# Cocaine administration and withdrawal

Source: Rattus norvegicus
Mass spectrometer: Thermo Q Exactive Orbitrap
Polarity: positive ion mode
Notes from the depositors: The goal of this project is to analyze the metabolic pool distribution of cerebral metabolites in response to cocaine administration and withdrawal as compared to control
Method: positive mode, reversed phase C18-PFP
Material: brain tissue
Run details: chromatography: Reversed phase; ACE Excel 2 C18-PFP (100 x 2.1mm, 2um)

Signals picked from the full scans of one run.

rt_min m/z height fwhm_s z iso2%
1.49 487.3 3.3e4 4 - -
1.50 566.8 8.3e4 1 1 -
1.50 152.2 5.9e4 2 - -
1.50 834.5 5.7e4 2 1 -
1.50 439.9 5.3e4 3 - -
1.50 804.4 1.1e5 2 - -
1.50 329.0 9.8e4 2 1 -
1.50 431.2 9.5e4 4 - -
1.50 176.3 6.5e4 2 - -
1.50 966.7 5.1e4 2 - -
1.50 698.1 3.3e4 4 - -
1.51 698.8 1.2e5 2 1 -
1.51 278.9 1.2e5 2 - -
1.51 551.0 4.5e4 3 - -
1.52 138.2 8.2e4 2 - -
1.52 564.9 6.2e4 2 - -
1.52 430.8 5.9e4 2 - -
1.52 564.2 5.2e4 3 - -
1.52 561.6 3.2e4 3 - -
1.52 195.0 1.2e5 2 - -
1.52 251.6 3.4e4 2 - -
1.53 375.1 1.1e5 2 - -
1.53 438.3 3.1e4 2 - -
1.54 192.0 9.6e4 2 - -
1.55 380.0 8.6e4 2 1 11
1.55 257.1 8.1e4 2 - -
1.55 510.1 6.8e4 2 - -
1.55 275.3 5.8e4 2 - -
1.55 255.5 5.3e4 1 - -
1.55 397.3 4.3e4 3 - -
1.55 586.7 5.1e4 2 - -
1.55 404.3 3.8e4 2 - -
1.55 249.0 3.2e4 3 - -
1.56 379.4 4.8e4 3 - -
1.57 281.2 6.7e4 2 1 -
1.57 405.5 6.3e4 1 - -
1.57 568.3 3.6e4 2 - -
1.57 124.2 3.5e4 20 - -
1.57 203.1 3.1e4 11 - -
1.57 253.0 8.0e4 2 1 -
1.57 140.2 5.2e4 2 - -
1.57 302.9 4.7e4 2 - -
1.57 316.9 4.1e4 2 - -
1.58 467.9 4.4e4 2 - -
1.58 125.1 3.2e4 19 - -
1.58 271.1 7.8e4 1 - -
1.58 340.2 3.8e4 2 - -
1.58 364.1 3.7e4 3 - -
1.58 318.2 3.7e4 1 - -
1.58 264.2 3.6e4 3 - -
1.58 261.3 3.5e4 7 - -
1.59 127.2 5.8e4 11 - -
1.59 237.2 5.3e4 2 - -
1.59 270.1 4.2e4 2 - -
1.60 211.4 4.3e4 2 - -
1.60 239.1 1.3e5 2 1 -
1.60 212.1 1.3e5 2 - -
1.60 194.2 9.6e4 3 - -
1.60 243.4 9.2e4 2 - -
1.60 485.4 7.1e4 2 1 -
1.60 189.2 5.1e4 2 - -
1.60 453.6 3.5e4 4 - -
1.61 586.5 5.3e4 2 1 -
1.61 226.2 4.7e4 2 - -
1.61 190.2 3.5e4 4 - -
1.61 182.1 3.2e4 21 - -
1.61 369.2 3.1e4 3 - -
1.62 488.9 7.2e4 2 1 -
1.62 378.1 3.4e4 5 - -
1.62 216.2 3.8e4 2 - -
1.63 169.1 1.1e5 41 - -
1.63 221.1 5.2e4 2 - -
1.63 327.2 3.4e4 2 - -
1.63 393.1 8.7e4 2 1 18
1.63 346.2 8.4e4 2 1 -
1.63 259.2 5.0e4 7 - -
1.63 472.3 3.8e4 4 - -
1.64 389.1 3.2e4 3 - -
1.65 339.2 5.5e4 2 1 -
1.65 253.1 5.4e4 2 - -
1.65 427.2 3.7e4 2 - -
1.66 210.1 1.1e5 2 - -
1.66 227.9 6.9e4 2 - -
1.66 227.0 3.6e4 2 - -
1.66 257.1 3.4e4 4 - -
1.67 264.2 3.4e4 4 - -
1.68 293.2 7.0e4 2 - -
1.68 302.2 4.5e4 2 - -
1.69 479.4 3.6e4 2 - -
1.69 482.0 7.1e4 3 - -
1.69 315.2 5.1e4 2 - -
1.69 95.9 5.1e4 7 - -
1.69 226.2 4.5e4 2 - -
1.69 392.8 4.3e4 2 - -
1.69 412.0 3.2e4 2 - -
1.70 179.2 7.0e4 2 - -
1.70 361.7 4.6e4 2 - -
1.71 319.3 7.8e4 8 - -
1.71 117.2 3.6e4 18 - -
1.71 423.3 1.1e5 2 1 -
1.71 563.9 6.9e4 2 1 12
1.71 339.2 6.7e4 2 1 -
1.71 162.0 6.6e4 19 - -
1.71 138.2 3.7e4 14 - -
1.71 404.3 3.1e4 3 - -
1.72 217.1 7.3e4 3 - -
1.73 366.2 7.5e4 2 - -
1.73 100.2 6.2e4 2 - -
1.73 413.2 5.1e4 3 1 -
1.73 150.1 6.5e4 2 - -
1.73 241.2 3.1e4 5 - -
1.74 485.4 7.3e4 2 1 -
1.74 279.2 7.1e4 8 - -
1.74 411.2 5.4e4 4 1 -
1.75 298.1 1.1e5 2 1 -
1.75 352.9 7.1e4 1 - -
1.75 416.2 5.0e4 2 - -
1.75 574.1 4.9e4 2 - -
1.75 192.2 3.6e4 2 - -
1.75 297.4 3.3e4 3 - -
1.76 269.1 8.5e4 2 - -
1.76 456.8 7.5e4 2 1 -
1.77 223.2 7.6e4 2 - -
1.77 301.1 7.5e4 2 - -
1.78 216.2 6.6e4 2 - -
1.78 283.0 5.9e4 2 1 -
1.78 305.4 3.5e4 3 - -
1.79 201.1 6.9e4 2 - -
1.79 184.2 3.7e4 13 - -
1.80 220.1 5.9e4 3 - -
1.80 228.2 5.3e4 2 - -
1.80 177.0 3.3e4 5 - -
1.81 290.1 9.3e4 2 1 -
1.82 333.2 3.5e4 2 - -
1.83 332.2 3.5e4 2 - -
1.83 185.2 6.2e4 7 - -
1.83 204.2 4.4e4 7 - -
1.83 214.1 3.3e4 2 - -
1.84 257.1 1.1e5 2 - -
1.84 385.5 3.2e4 2 - -
1.85 251.2 1.0e5 2 1 -
1.85 239.1 1.4e5 2 1 -
1.85 161.2 3.7e4 11 - -
1.86 95.9 7.3e4 2 - -
1.86 218.1 4.5e4 3 - -
1.86 586.0 3.4e4 2 - -
1.86 318.0 1.3e5 2 1 -
1.86 346.2 7.2e4 2 - -
1.87 128.3 1.3e5 2 - -
1.87 172.3 1.1e5 2 - -
1.87 234.0 5.5e4 3 - -
1.87 171.2 5.0e4 4 - -
1.87 419.9 4.3e4 2 - -
1.87 452.1 3.7e4 2 1 28
1.87 389.7 3.1e4 2 - -
1.88 144.2 6.8e4 3 - -
1.88 259.2 3.9e4 2 - -
1.88 338.0 6.0e4 1 - -
1.88 264.1 5.6e4 2 - -
1.88 485.4 3.5e4 2 - -
1.88 302.2 3.3e4 3 - -
1.89 120.2 1.4e5 2 - -
1.89 330.3 1.2e5 1 - -
1.89 382.2 3.6e4 2 1 -
1.89 299.2 3.4e4 2 - -
1.89 345.3 3.3e4 4 - -
1.89 243.9 3.3e4 3 - -
1.89 226.1 3.3e4 2 - -
1.90 311.1 1.1e5 2 1 -
1.90 225.1 9.2e4 2 - -
1.90 362.0 4.3e4 2 - -
1.90 309.2 3.9e4 2 - -
1.91 526.1 4.3e4 3 - -
1.91 246.2 1.1e5 2 - -
1.91 682.0 4.6e4 3 1 -
1.91 370.0 4.0e4 3 - -
1.91 495.7 3.4e4 2 1 -
1.92 629.3 6.0e4 3 - -
1.92 471.7 3.4e4 2 1 -
1.93 203.2 7.3e4 2 - -
1.93 628.5 5.7e4 2 - -
1.93 404.1 5.7e4 3 - -
1.93 221.2 5.4e4 3 - -
1.93 524.9 4.9e4 2 - -
1.94 418.1 8.3e4 2 1 28
1.94 436.1 5.0e4 2 - -
1.94 455.6 3.3e4 3 1 -
1.94 428.6 1.3e5 2 1 -
1.94 478.8 7.8e4 2 1 -
1.94 429.4 4.3e4 3 - -
1.95 257.1 1.3e5 2 1 -
1.96 210.2 9.1e4 2 - -
1.96 226.9 8.1e4 2 - -
1.96 551.0 5.9e4 2 1 -
1.97 389.1 1.2e5 2 1 15
1.97 353.0 7.3e4 3 - -
1.97 503.9 6.0e4 2 1 -
1.97 347.7 4.8e4 2 - -
1.97 293.3 3.2e4 3 - -
1.97 352.2 1.1e5 5 - -
